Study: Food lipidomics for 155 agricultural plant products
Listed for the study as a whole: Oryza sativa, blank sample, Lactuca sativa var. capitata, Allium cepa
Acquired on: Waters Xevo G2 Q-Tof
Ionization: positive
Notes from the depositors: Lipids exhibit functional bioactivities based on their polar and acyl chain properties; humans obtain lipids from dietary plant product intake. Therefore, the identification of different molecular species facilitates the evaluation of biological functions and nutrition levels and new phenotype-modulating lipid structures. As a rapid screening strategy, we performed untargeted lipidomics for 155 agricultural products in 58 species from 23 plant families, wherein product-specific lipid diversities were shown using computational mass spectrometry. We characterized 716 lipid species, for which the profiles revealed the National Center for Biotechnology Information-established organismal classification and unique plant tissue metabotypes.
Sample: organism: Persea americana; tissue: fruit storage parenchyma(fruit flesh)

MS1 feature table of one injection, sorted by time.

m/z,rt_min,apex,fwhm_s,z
504.3187,12.53,6.2e2,2,-
874.7771,12.53,5.4e2,5,-
183.1027,12.53,3.2e2,4,-
129.1032,12.54,1.4e3,20,-
444.4048,12.54,8.2e2,4,-
810.7390,12.54,4.6e2,2,-
392.2873,12.54,1.6e3,1,-
127.1117,12.54,8.6e2,1,-
441.2998,12.54,6.3e2,2,-
141.1270,12.54,3.9e2,2,-
441.2915,12.55,1.1e3,4,1
251.1863,12.55,4.4e2,2,-
267.1474,12.55,3.5e2,5,-
279.1615,12.55,6.1e2,2,-
465.3781,12.55,4.3e2,2,-
850.7791,12.56,4.8e2,1,-
1045.0029,12.56,4.3e2,2,-
445.1145,12.56,3.5e2,6,-
400.3428,12.56,3.3e2,2,-
405.2604,12.56,3.1e2,1,-
877.7995,12.56,5.2e2,7,-
371.1035,12.56,4.3e2,5,-
163.1327,12.56,4.0e2,4,-
450.3270,12.56,3.9e2,2,-
875.7916,12.56,3.3e2,2,-
519.2915,12.57,7.7e2,5,-
171.1029,12.57,4.9e2,2,-
124.0775,12.57,4.5e2,2,-
338.3389,12.57,4.4e2,3,-
820.7500,12.57,3.6e2,1,-
228.1979,12.57,2.0e3,3,-
848.7580,12.57,7.5e2,1,1
796.7418,12.57,4.9e2,1,-
156.1122,12.57,4.2e2,4,-
872.7759,12.57,3.3e2,4,-
421.3223,12.58,8.3e2,3,-
876.7929,12.58,7.9e2,8,-
850.7863,12.58,7.8e2,1,-
128.1080,12.58,6.5e2,12,-
445.1221,12.58,4.4e2,2,-
427.3608,12.59,6.3e2,3,-
164.9209,12.59,5.3e2,5,-
199.1736,12.59,4.6e2,1,-
848.7796,12.59,8.8e2,1,-
413.2675,12.59,6.7e2,10,-
284.8721,12.59,3.5e2,2,-
279.1684,12.59,3.5e2,3,-
167.0339,12.59,3.4e2,4,-
518.3036,12.60,3.9e2,4,-
195.1260,12.60,3.6e2,4,-
127.1127,12.60,3.2e2,3,-
851.8003,12.60,3.1e2,3,-
190.9574,12.60,1.5e3,7,-
149.9296,12.60,1.3e3,3,-
127.1086,12.60,7.7e2,2,-
142.9383,12.61,9.6e2,2,-
477.3754,12.61,5.2e2,5,-
171.1360,12.61,4.6e2,1,-
102.0969,12.61,3.2e2,2,-
420.3123,12.61,1.3e3,2,-
251.1914,12.62,4.8e2,2,-
876.7898,12.62,6.2e2,2,-
848.7634,12.62,4.4e2,2,-
413.2623,12.62,6.7e2,4,-
519.2971,12.62,5.4e2,2,-
171.1316,12.63,5.8e2,1,-
478.3700,12.63,5.3e2,3,1
157.0954,12.63,4.7e2,2,-
293.1606,12.63,3.3e2,4,-
293.1723,12.63,4.6e2,4,-
450.3553,12.64,9.9e2,9,1
309.2290,12.64,3.6e2,1,-
458.4153,12.64,3.3e2,2,-
392.2865,12.64,1.5e3,6,-
188.9583,12.64,1.4e3,15,-
107.9639,12.64,6.5e2,2,-
477.3675,12.65,8.3e2,2,-
166.9591,12.65,6.5e2,2,-
413.2704,12.65,6.5e2,3,-
195.1230,12.65,6.2e2,2,-
111.0924,12.65,5.7e2,9,-
129.0635,12.65,4.4e2,3,-
444.3907,12.65,3.7e2,2,-
371.0986,12.65,3.6e2,2,-
121.1212,12.66,1.3e3,3,-
116.1090,12.66,5.2e2,3,-
517.2923,12.66,4.3e2,4,-
124.0761,12.66,4.3e2,2,-
393.2883,12.66,3.2e2,4,-
279.1586,12.66,8.2e2,3,-
142.9403,12.66,7.4e2,4,-
262.8807,12.66,3.9e2,2,-
420.3191,12.66,1.4e3,6,-
188.9616,12.66,1.1e3,2,-
427.3725,12.67,7.9e2,4,-
171.1351,12.67,5.2e2,3,-
128.1059,12.67,4.6e2,2,-
416.3540,12.67,4.0e2,2,-
309.2267,12.67,3.5e2,3,-
876.7821,12.67,6.6e2,1,-
478.3964,12.67,3.2e2,4,-
441.3078,12.68,6.2e2,4,-
107.9676,12.68,4.3e2,2,-
244.1866,12.68,3.3e2,2,-
182.1909,12.68,3.2e2,3,-
228.1955,12.69,2.2e3,14,-
279.1565,12.69,5.7e2,5,-
125.1048,12.69,4.1e2,1,-
504.3407,12.69,4.0e2,3,-
171.1494,12.69,1.0e3,18,-
142.9380,12.69,1.0e3,5,-
849.7642,12.69,4.7e2,3,-
102.0924,12.70,4.9e2,6,-
405.2706,12.70,3.2e2,5,-
195.1259,12.70,5.6e2,2,-
450.3583,12.70,5.5e2,3,-
156.1406,12.70,3.9e2,6,-
850.7958,12.71,6.1e2,3,-
129.1084,12.71,5.3e2,2,-
519.3026,12.71,3.5e2,2,-
399.3433,12.71,1.3e3,6,-
103.1128,12.71,8.3e2,6,-
450.3498,12.71,7.3e2,3,-
441.3014,12.71,5.9e2,4,-
413.2638,12.71,5.3e2,4,-
188.9590,12.72,1.4e3,6,-
478.3841,12.72,5.1e2,2,-
107.9715,12.72,3.2e2,2,-
182.1889,12.72,7.0e2,2,-
399.3576,12.72,5.5e2,2,-
226.1821,12.72,4.1e2,5,-
128.1084,12.72,7.6e2,6,-
477.3746,12.72,5.0e2,3,-
139.0478,12.72,4.8e2,1,-
850.7630,12.72,4.2e2,3,-
517.2864,12.72,4.0e2,2,-
876.7997,12.72,3.1e2,2,-
519.2851,12.72,3.1e2,2,-
874.7893,12.73,8.3e2,2,-
877.7980,12.73,5.8e2,2,-
846.7493,12.73,3.4e2,3,-
229.1990,12.73,6.4e2,2,-
142.1229,12.73,5.1e2,1,-
262.8913,12.74,8.0e2,3,-
116.1077,12.74,5.6e2,6,-
244.1922,12.74,3.3e2,3,-
371.3167,12.75,3.7e2,2,-
418.2413,12.75,3.2e2,1,-
848.7631,12.75,8.4e2,2,-
877.8133,12.75,4.9e2,2,-
384.3395,12.76,4.2e2,1,-
199.1686,12.76,3.8e2,2,-
177.0562,12.76,4.5e2,2,-
164.9209,12.77,7.0e2,6,-
279.1611,12.77,5.6e2,9,-
902.8124,12.77,4.1e2,3,-
517.2935,12.77,3.4e2,2,-
102.0915,12.77,5.9e2,3,-
211.1646,12.77,3.7e2,1,-
399.3492,12.78,6.6e2,3,-
190.9580,12.78,1.7e3,28,-
876.7953,12.78,8.1e2,3,-
111.0920,12.78,4.5e2,4,-
900.7910,12.78,4.4e2,1,-
157.0851,12.78,3.1e2,2,-
309.2231,12.78,3.1e2,2,-
171.1489,12.79,1.1e3,7,-
420.3151,12.79,6.8e2,5,-
874.7833,12.79,6.8e2,3,1
157.0937,12.79,4.1e2,2,-
850.7815,12.79,3.5e2,2,-
142.9407,12.79,1.0e3,5,-
876.8145,12.79,6.4e2,3,-
718.5303,12.79,3.2e2,2,-
171.1341,12.80,5.8e2,1,-
103.1097,12.80,4.5e2,2,-
382.8416,12.80,3.7e2,2,-
139.0477,12.80,3.3e2,4,-
477.3727,12.81,5.9e2,2,-
212.1669,12.81,3.8e2,2,-
128.1036,12.81,5.3e2,4,-
142.9371,12.81,1.1e3,3,-
226.1779,12.81,3.8e2,3,-
163.1318,12.81,3.3e2,2,-
137.9838,12.81,3.1e2,5,-
164.9229,12.82,5.5e2,4,-
251.1832,12.82,4.7e2,3,-
226.1838,12.82,5.5e2,3,-
371.3138,12.82,3.5e2,2,-
164.9202,12.83,4.6e2,2,-
118.0870,12.84,1.6e3,9,-
244.1901,12.84,5.5e2,1,-
166.9559,12.84,3.7e2,2,-
111.0965,12.84,3.4e2,4,-
142.9414,12.85,7.5e2,4,-
399.3379,12.85,5.3e2,2,-
199.1683,12.85,3.7e2,2,-
151.0939,12.86,3.3e2,2,-
382.8363,12.86,3.2e2,2,-
139.0454,12.87,5.0e2,3,-
103.0521,12.87,3.2e2,1,-
142.9330,12.87,5.5e2,1,-
117.0919,12.87,3.8e2,3,-
188.9586,12.88,1.8e3,10,-
228.1959,12.88,1.5e3,8,-
111.0913,12.88,7.0e2,1,-
128.1069,12.89,6.0e2,5,-
527.8589,12.89,3.7e3,1,-
541.8718,12.89,3.1e3,2,-
513.8420,12.89,1.2e3,1,-
555.8901,12.89,2.4e3,1,-
569.9079,12.89,6.5e2,1,-
116.1110,12.90,3.4e2,3,-
102.0923,12.90,5.0e2,2,-
188.9563,12.92,1.3e3,4,-
195.1196,12.92,3.1e2,2,-
129.1078,12.92,7.4e2,2,-
420.3166,12.93,4.4e2,1,-
391.2740,12.93,1.1e3,2,-
157.0857,12.95,4.8e2,2,-
149.0246,12.95,7.9e2,2,-
171.1417,12.96,7.2e2,4,-
527.8666,12.98,4.4e2,3,-
541.8822,12.98,4.3e2,3,-
234.0574,12.98,3.9e2,2,-
149.0231,13.00,7.5e2,1,-
555.8955,13.01,7.6e2,2,-
251.1866,13.01,4.5e2,4,-
199.1668,13.01,3.9e2,2,-
186.0484,13.01,5.4e2,2,-
102.0916,13.02,6.3e2,3,-
116.1078,13.03,5.0e2,1,-
188.9588,13.03,1.7e3,9,-
121.1222,13.03,5.8e2,3,-
167.0117,13.04,3.3e2,4,-
186.0450,13.04,8.0e2,3,-
139.0447,13.05,4.1e2,5,-
171.1410,13.06,6.3e2,2,-
140.0002,13.06,4.4e2,1,-
200.0645,13.06,4.0e2,2,-
149.9319,13.07,1.9e3,43,-
186.0398,13.07,6.0e2,2,-
156.1160,13.08,3.6e2,2,-
129.1058,13.08,4.8e2,2,-
200.0575,13.10,6.3e2,2,-
171.1347,13.10,5.1e2,2,-
193.1480,13.10,4.1e2,2,-
149.0234,13.10,4.3e2,1,-
251.1851,13.10,4.1e2,2,-
146.9833,13.11,9.0e2,2,-
186.0446,13.11,5.3e2,2,-
171.1073,13.12,3.5e2,2,-
182.1970,13.13,3.3e2,2,-
188.9586,13.13,1.4e3,2,-
129.1033,13.14,8.6e2,3,-
195.1345,13.15,6.5e2,1,-
157.0845,13.15,3.1e2,1,-
105.9546,13.16,7.7e2,2,-
121.1237,13.16,5.6e2,3,-
118.0886,13.19,6.8e2,4,-
151.0975,13.20,5.0e2,2,-
114.0941,13.20,7.0e2,3,-
171.1304,13.21,6.8e2,1,-
186.0421,13.21,6.1e2,3,-
105.9518,13.21,3.4e2,3,-
190.9593,13.21,1.5e3,9,-
171.1492,13.21,8.1e2,4,-
145.9842,13.23,4.7e2,2,-
142.9390,13.23,4.3e2,3,-
129.1038,13.23,4.2e2,5,-
157.0799,13.23,3.4e2,2,-
190.9551,13.24,1.5e3,4,-
145.9880,13.24,4.5e2,3,-
251.1838,13.25,3.1e2,3,-
199.1704,13.26,3.9e2,1,-
129.1004,13.27,6.8e2,6,1
171.1474,13.27,9.3e2,1,-
105.9521,13.28,4.8e2,2,-
228.1942,13.28,1.0e3,4,-
151.0961,13.28,3.7e2,4,-
105.9538,13.30,7.6e2,6,-
145.9826,13.30,5.1e2,3,-
142.9357,13.30,3.4e2,2,-
228.1970,13.34,8.6e2,4,-
145.9860,13.34,4.3e2,3,-
170.1276,13.34,1.4e3,3,-
215.0233,13.35,4.0e2,2,-
391.2859,13.35,3.2e2,1,-
107.0692,13.36,3.1e2,2,-
228.1962,13.37,1.2e3,3,1
116.1075,13.37,4.1e2,2,-
251.1810,13.37,3.8e2,2,-
129.1037,13.37,8.4e2,2,-
118.0815,13.37,4.8e2,2,-
171.1438,13.38,1.3e3,2,-
145.9836,13.38,4.9e2,2,-
194.1144,13.38,3.1e2,4,-
190.9571,13.39,1.5e3,14,-
171.1496,13.40,1.1e3,3,-
251.1866,13.40,3.2e2,2,-
188.9575,13.41,1.7e3,29,-
129.0973,13.41,5.4e2,2,-
226.1716,13.41,4.2e2,3,-
105.9538,13.41,6.5e2,5,-
171.1458,13.42,8.4e2,2,-
121.1230,13.42,3.1e2,2,-
128.1028,13.43,3.8e2,2,-
129.1028,13.43,6.7e2,4,-
251.1817,13.43,4.1e2,2,-
228.1953,13.45,1.6e3,3,-
137.9841,13.45,3.7e2,1,-
142.9377,13.46,3.5e2,7,-
145.9822,13.48,6.7e2,3,-
142.9416,13.48,3.6e2,3,-
391.2757,13.49,4.1e2,2,-
103.9557,13.50,1.2e3,12,-
171.1490,13.55,1.0e3,22,-
228.2031,13.55,3.8e2,1,-
118.0892,13.56,5.6e2,2,-
163.1303,13.56,3.3e2,2,-
111.0906,13.57,4.4e2,3,-
145.9843,13.57,4.0e2,2,-
142.9402,13.59,4.8e2,1,-
251.1876,13.59,3.6e2,2,-
391.2879,13.59,3.7e2,4,-
111.0902,13.60,4.9e2,1,-
129.1008,13.62,6.4e2,1,-
228.1961,13.63,1.4e3,3,-
114.0921,13.63,9.1e2,3,-
226.1819,13.63,3.8e2,8,-
118.0917,13.64,5.5e2,3,-
199.1745,13.64,3.1e2,3,-
128.1085,13.65,5.0e2,2,-
105.9546,13.65,4.4e2,8,-
251.1850,13.66,4.5e2,4,-
171.1549,13.66,4.3e2,3,-
145.9869,13.66,3.8e2,4,-
139.0430,13.66,5.5e2,3,-
164.9209,13.67,5.4e2,2,-
129.1053,13.67,5.2e2,2,-
391.2869,13.67,4.7e2,3,-
144.9669,13.68,7.1e2,1,-
170.1289,13.69,1.6e3,14,-
194.1163,13.70,3.4e2,2,-
251.1822,13.71,4.3e2,1,-
199.1694,13.71,4.4e2,3,-
118.0872,13.72,8.9e2,9,-
190.9578,13.72,1.6e3,27,-
105.9574,13.73,4.1e2,3,-
114.0914,13.74,9.9e2,2,-
391.2875,13.74,4.4e2,2,-
244.1836,13.75,5.0e2,3,-
171.1345,13.76,3.1e2,4,-
142.9370,13.76,3.7e2,3,-
105.9547,13.78,8.2e2,2,-
391.2824,13.78,5.6e2,3,-
228.1960,13.79,1.5e3,15,-
185.1136,13.79,4.4e2,2,-
171.1389,13.79,3.9e2,3,-
145.9868,13.79,3.9e2,1,-
251.1823,13.80,3.6e2,3,-
139.0413,13.82,5.0e2,2,-
188.9598,13.82,1.4e3,5,-
169.1230,13.82,3.9e2,3,-
171.1329,13.82,3.3e2,4,-
102.0941,13.83,3.1e2,2,-
103.9559,13.84,7.3e2,1,-
228.1989,13.84,1.5e3,2,-
163.1328,13.85,5.5e2,2,-
142.9365,13.85,3.9e2,5,-
128.1067,13.87,3.3e2,2,-
391.2924,13.88,3.8e2,3,-
171.1458,13.89,7.6e2,2,-
103.9563,13.90,6.2e2,3,-
114.0954,13.90,6.7e2,2,-
188.9570,13.90,1.5e3,5,1
251.1879,13.91,4.7e2,3,-
129.1005,13.92,7.5e2,3,-
139.0449,13.92,3.8e2,3,-
199.1670,13.92,3.2e2,3,-
391.2802,13.95,3.4e2,4,-
142.9396,13.96,5.1e2,4,-
129.1039,14.00,7.4e2,5,-
139.0436,14.01,3.2e2,3,-
111.0933,14.02,3.1e2,1,-
163.1277,14.02,3.6e2,2,-
105.9540,14.04,3.8e2,1,-
128.1049,14.04,4.3e2,2,-
391.2880,14.04,4.2e2,4,-
391.2769,14.05,4.1e2,3,-
145.9885,14.06,4.7e2,1,-
229.1987,14.06,4.3e2,4,-
190.9593,14.09,1.3e3,6,-
116.1057,14.09,4.8e2,1,-
195.1205,14.10,3.2e2,2,-
114.0921,14.10,8.7e2,4,-
142.9396,14.11,3.6e2,3,-
226.1867,14.11,3.2e2,4,-
171.1388,14.12,3.8e2,3,-
199.1734,14.13,5.7e2,1,-
